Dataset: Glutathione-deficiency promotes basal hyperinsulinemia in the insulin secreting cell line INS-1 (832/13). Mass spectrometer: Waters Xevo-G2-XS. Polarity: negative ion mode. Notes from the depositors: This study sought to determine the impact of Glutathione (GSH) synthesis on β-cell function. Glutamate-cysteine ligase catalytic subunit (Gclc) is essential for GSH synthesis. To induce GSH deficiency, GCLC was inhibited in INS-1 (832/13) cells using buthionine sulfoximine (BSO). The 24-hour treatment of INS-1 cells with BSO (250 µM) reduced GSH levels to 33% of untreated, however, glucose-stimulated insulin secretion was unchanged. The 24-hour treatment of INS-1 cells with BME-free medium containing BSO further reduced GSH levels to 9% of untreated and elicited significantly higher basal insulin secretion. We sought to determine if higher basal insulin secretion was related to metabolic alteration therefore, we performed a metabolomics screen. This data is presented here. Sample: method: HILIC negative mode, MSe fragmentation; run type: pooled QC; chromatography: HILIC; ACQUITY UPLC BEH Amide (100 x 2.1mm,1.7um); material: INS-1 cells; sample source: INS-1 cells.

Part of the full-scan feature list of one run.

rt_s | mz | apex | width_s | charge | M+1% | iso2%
80 | 529.267 | 1.2e4 | 7 | 1 | 29 | -
80 | 79.956 | 9.7e3 | 53 | - | - | -
80 | 547.317 | 9.3e3 | 7 | - | - | -
80 | 767.050 | 5.7e3 | 16 | - | - | -
80 | 524.319 | 5.7e3 | 5 | - | - | -
80 | 177.091 | 4.4e3 | 5 | - | - | -
80 | 191.013 | 3.3e3 | 19 | - | - | -
80 | 525.330 | 3.0e3 | 4 | - | - | -
80 | 193.085 | 2.9e3 | 19 | - | - | -
80 | 206.048 | 2.4e3 | 10 | - | - | -
81 | 222.079 | 1.4e4 | 8 | - | - | -
81 | 234.064 | 4.5e3 | 23 | - | - | -
81 | 147.029 | 3.3e3 | 79 | - | - | -
81 | 978.666 | 2.9e3 | 13 | - | - | -
82 | 238.040 | 5.3e3 | 7 | - | - | -
82 | 123.976 | 4.1e3 | 61 | - | - | -
82 | 242.101 | 3.7e3 | 7 | - | - | -
82 | 515.254 | 3.5e3 | 7 | - | - | -
83 | 503.352 | 3.0e4 | 7 | 1 | 28 | 10
83 | 922.585 | 6.3e3 | 10 | - | - | -
83 | 950.619 | 3.1e3 | 11 | - | - | -
83 | 932.572 | 2.8e3 | 8 | 1 | 68 | -
84 | 501.335 | 3.0e4 | 6 | 1 | 30 | -
84 | 834.602 | 5.2e3 | 6 | - | - | -
84 | 809.553 | 4.6e3 | 6 | - | - | -
84 | 1038.815 | 4.6e3 | 43 | - | - | -
84 | 899.596 | 3.9e3 | 11 | - | - | -
84 | 341.160 | 3.2e3 | 8 | - | - | -
84 | 954.680 | 2.9e3 | 11 | - | - | -
84 | 391.283 | 2.8e3 | 19 | - | - | -
84 | 251.097 | 2.4e3 | 8 | - | - | -
85 | 797.550 | 1.9e4 | 14 | - | - | -
85 | 315.254 | 1.7e4 | 8 | - | - | -
85 | 924.613 | 4.7e3 | 22 | - | - | -
85 | 884.576 | 4.1e3 | 8 | - | - | -
85 | 512.318 | 2.6e3 | 4 | - | - | -
86 | 353.048 | 2.3e4 | 11 | 1 | 22 | -
86 | 369.300 | 1.3e4 | 24 | 1 | 29 | -
86 | 923.595 | 4.6e3 | 25 | - | - | -
86 | 499.317 | 4.1e3 | 8 | - | - | -
86 | 978.681 | 2.4e3 | 6 | - | - | -
87 | 138.055 | 6.0e4 | 10 | - | - | -
87 | 813.549 | 2.3e4 | 43 | - | - | -
87 | 209.153 | 9.0e3 | 7 | - | - | -
87 | 108.044 | 8.1e3 | 11 | - | - | -
87 | 218.049 | 3.7e3 | 24 | - | - | -
87 | 164.033 | 3.0e3 | 15 | - | - | -
87 | 951.624 | 2.9e3 | 9 | - | - | -
87 | 1066.844 | 2.8e3 | 22 | - | - | -
87 | 909.577 | 2.8e3 | 22 | - | - | -
87 | 913.596 | 2.6e3 | 25 | - | - | -
88 | 475.319 | 6.3e4 | 6 | 1 | 24 | 9
88 | 859.628 | 4.9e3 | 19 | - | - | -
88 | 101.059 | 4.6e3 | 6 | - | - | -
88 | 928.615 | 3.0e3 | 5 | - | - | -
89 | 473.301 | 1.0e4 | 9 | 1 | 30 | -
89 | 179.996 | 3.8e3 | 14 | - | - | -
89 | 497.170 | 3.7e3 | 7 | - | - | -
89 | 152.001 | 3.3e3 | 16 | - | - | -
89 | 659.457 | 3.0e3 | 6 | - | - | -
89 | 930.664 | 3.0e3 | 8 | - | - | -
89 | 153.018 | 2.9e3 | 8 | - | - | -
89 | 942.664 | 2.5e3 | 8 | - | - | -
89 | 947.603 | 2.4e3 | 5 | - | - | -
90 | 816.864 | 1.1e4 | 26 | - | - | -
90 | 802.849 | 4.1e3 | 24 | - | - | -
90 | 951.639 | 2.5e3 | 6 | - | - | -
91 | 742.815 | 1.8e4 | 27 | - | - | -
91 | 914.643 | 3.0e3 | 7 | - | - | -
92 | 299.148 | 2.9e3 | 16 | - | - | -
93 | 136.006 | 1.0e4 | 21 | - | - | -
93 | 249.080 | 6.4e3 | 32 | - | - | -
93 | 930.677 | 3.3e3 | 6 | - | - | -
93 | 201.148 | 2.5e3 | 12 | - | - | -
94 | 243.122 | 7.4e3 | 14 | - | - | -
94 | 874.574 | 5.5e3 | 6 | - | - | -
95 | 165.056 | 3.3e4 | 4 | - | - | -
95 | 788.814 | 1.4e4 | 25 | - | - | -
95 | 248.583 | 1.1e4 | 7 | - | - | -
95 | 312.171 | 8.6e3 | 40 | - | - | -
95 | 447.288 | 8.0e3 | 9 | - | - | -
95 | 337.236 | 7.6e3 | 96 | - | - | -
95 | 173.117 | 6.2e3 | 24 | - | - | -
95 | 920.628 | 5.8e3 | 10 | - | - | -
95 | 946.620 | 4.2e3 | 19 | - | - | -
95 | 747.796 | 4.2e3 | 4 | - | - | -
95 | 287.993 | 3.5e3 | 24 | - | - | -
95 | 925.621 | 3.4e3 | 24 | - | - | -
95 | 972.639 | 2.8e3 | 13 | - | - | -
96 | 297.152 | 1.6e4 | 76 | - | - | -
96 | 181.024 | 7.7e3 | 106 | - | - | -
96 | 897.602 | 6.4e3 | 7 | - | - | -
96 | 694.476 | 6.3e3 | 15 | - | - | -
96 | 194.048 | 5.5e3 | 28 | - | - | -
96 | 237.090 | 5.2e3 | 13 | - | - | -
96 | 834.531 | 4.9e3 | 9 | - | - | -
96 | 860.607 | 2.8e3 | 5 | - | - | -
96 | 498.294 | 2.7e3 | 9 | - | - | -
96 | 707.472 | 2.4e3 | 38 | - | - | -
97 | 764.802 | 4.3e4 | 28 | - | - | -
97 | 281.250 | 4.3e4 | 10 | - | - | -
97 | 356.049 | 4.1e4 | 7 | - | - | -
97 | 719.489 | 4.1e4 | 7 | - | - | -
97 | 157.086 | 3.4e4 | 14 | - | - | -
97 | 332.058 | 2.4e4 | 7 | - | - | -
97 | 398.096 | 1.3e4 | 8 | - | - | -
97 | 434.024 | 1.1e4 | 7 | - | - | -
97 | 343.090 | 1.1e4 | 7 | - | - | -
97 | 711.483 | 1.0e4 | 43 | - | - | -
97 | 313.165 | 1.0e4 | 30 | 1 | 21 | -
97 | 187.135 | 9.2e3 | 10 | - | - | -
97 | 334.056 | 8.3e3 | 7 | - | - | -
97 | 236.123 | 7.8e3 | 6 | - | - | -
97 | 341.084 | 7.8e3 | 28 | - | - | -
97 | 397.332 | 7.1e3 | 5 | - | - | -
97 | 298.080 | 6.4e3 | 5 | - | - | -
97 | 145.086 | 6.0e3 | 23 | - | - | -
97 | 783.554 | 5.8e3 | 7 | - | - | -
97 | 287.222 | 5.7e3 | 14 | - | - | -
97 | 593.169 | 5.3e3 | 4 | - | - | -
97 | 709.485 | 5.1e3 | 36 | - | - | -
97 | 708.492 | 5.1e3 | 22 | - | - | -
97 | 358.047 | 4.7e3 | 9 | - | - | -
97 | 255.088 | 4.1e3 | 6 | - | - | -
97 | 365.267 | 4.0e3 | 105 | - | - | -
97 | 137.033 | 3.9e3 | 65 | - | - | -
97 | 402.053 | 3.9e3 | 7 | - | - | -
97 | 310.141 | 3.5e3 | 8 | - | - | -
97 | 553.325 | 3.5e3 | 6 | - | - | -
97 | 387.151 | 3.5e3 | 7 | - | - | -
97 | 285.269 | 3.3e3 | 22 | - | - | -
97 | 378.081 | 3.2e3 | 4 | - | - | -
97 | 282.030 | 3.2e3 | 15 | - | - | -
97 | 353.199 | 3.2e3 | 13 | - | - | -
97 | 473.283 | 2.9e3 | 18 | - | - | -
97 | 683.467 | 2.9e3 | 24 | - | - | -
97 | 150.056 | 2.8e3 | 13 | - | - | -
97 | 455.334 | 2.6e3 | 6 | - | - | -
97 | 389.214 | 2.5e3 | 48 | - | - | -
98 | 762.791 | 3.9e4 | 17 | - | - | -
98 | 735.492 | 1.3e4 | 44 | - | - | -
98 | 187.132 | 1.1e4 | 10 | - | - | -
98 | 183.101 | 9.8e3 | 7 | - | - | -
98 | 738.785 | 8.3e3 | 13 | - | - | -
98 | 269.249 | 7.8e3 | 33 | - | - | -
98 | 685.479 | 7.5e3 | 50 | - | - | -
98 | 151.038 | 5.1e3 | 30 | - | - | -
98 | 469.361 | 4.0e3 | 27 | - | - | -
98 | 208.073 | 3.8e3 | 5 | - | - | -
98 | 168.067 | 3.3e3 | 6 | - | - | -
98 | 335.212 | 3.2e3 | 12 | - | - | -
98 | 765.033 | 3.2e3 | 14 | - | - | -
98 | 387.146 | 3.2e3 | 25 | - | - | -
98 | 377.264 | 3.1e3 | 10 | - | - | -
98 | 706.471 | 3.1e3 | 42 | - | - | -
98 | 763.018 | 3.0e3 | 7 | - | - | -
98 | 344.087 | 2.9e3 | 9 | - | - | -
98 | 452.281 | 2.5e3 | 13 | - | - | -
98 | 266.147 | 2.4e3 | 10 | - | - | -
99 | 355.286 | 1.8e4 | 9 | 1 | 23 | -
99 | 333.207 | 1.6e4 | 6 | - | - | -
99 | 169.086 | 4.1e3 | 10 | - | - | -
99 | 478.291 | 4.0e3 | 15 | 1 | 47 | -
99 | 292.890 | 2.9e3 | 5 | - | - | -
99 | 441.322 | 2.8e3 | 11 | - | - | -
99 | 467.379 | 2.6e3 | 8 | - | - | -
99 | 439.345 | 2.5e3 | 13 | - | - | -
100 | 268.192 | 1.3e4 | 8 | - | - | -
100 | 217.109 | 8.3e3 | 10 | - | - | -
100 | 898.589 | 8.0e3 | 38 | - | - | -
100 | 214.913 | 4.3e3 | 22 | - | - | -
100 | 190.087 | 2.7e3 | 12 | - | - | -
100 | 453.358 | 2.7e3 | 7 | - | - | -
101 | 167.106 | 1.6e4 | 10 | - | - | -
101 | 292.060 | 1.3e4 | 28 | - | - | -
101 | 219.123 | 4.9e3 | 10 | - | - | -
101 | 497.168 | 3.8e3 | 19 | - | - | -
102 | 241.070 | 9.0e3 | 34 | - | - | -
102 | 897.623 | 4.6e3 | 5 | - | - | -
102 | 716.649 | 3.8e3 | 21 | - | - | -
103 | 341.269 | 2.4e4 | 12 | 1 | 25 | -
103 | 744.831 | 1.4e4 | 24 | - | - | -
103 | 818.878 | 1.0e4 | 18 | - | - | -
103 | 363.250 | 7.8e3 | 15 | - | - | -
103 | 999.741 | 4.9e3 | 8 | 1 | 69 | -
103 | 804.864 | 4.4e3 | 23 | - | - | -
103 | 942.636 | 3.6e3 | 11 | 1 | 70 | -
103 | 1027.768 | 3.0e3 | 5 | - | - | -
103 | 970.663 | 2.7e3 | 8 | - | - | -
103 | 940.619 | 2.6e3 | 11 | - | - | -
103 | 229.106 | 2.6e3 | 13 | - | - | -
104 | 716.796 | 5.0e4 | 21 | 1 | 7 | -
104 | 247.119 | 1.9e4 | 23 | - | - | -
104 | 264.157 | 9.6e3 | 9 | - | - | -
104 | 973.726 | 8.2e3 | 9 | 1 | 57 | -
104 | 717.010 | 7.7e3 | 13 | - | - | -
104 | 1001.756 | 5.7e3 | 8 | 1 | 64 | -
104 | 1015.816 | 4.4e3 | 49 | - | - | -
104 | 324.180 | 4.2e3 | 12 | - | - | -
104 | 714.780 | 2.6e3 | 10 | - | - | -
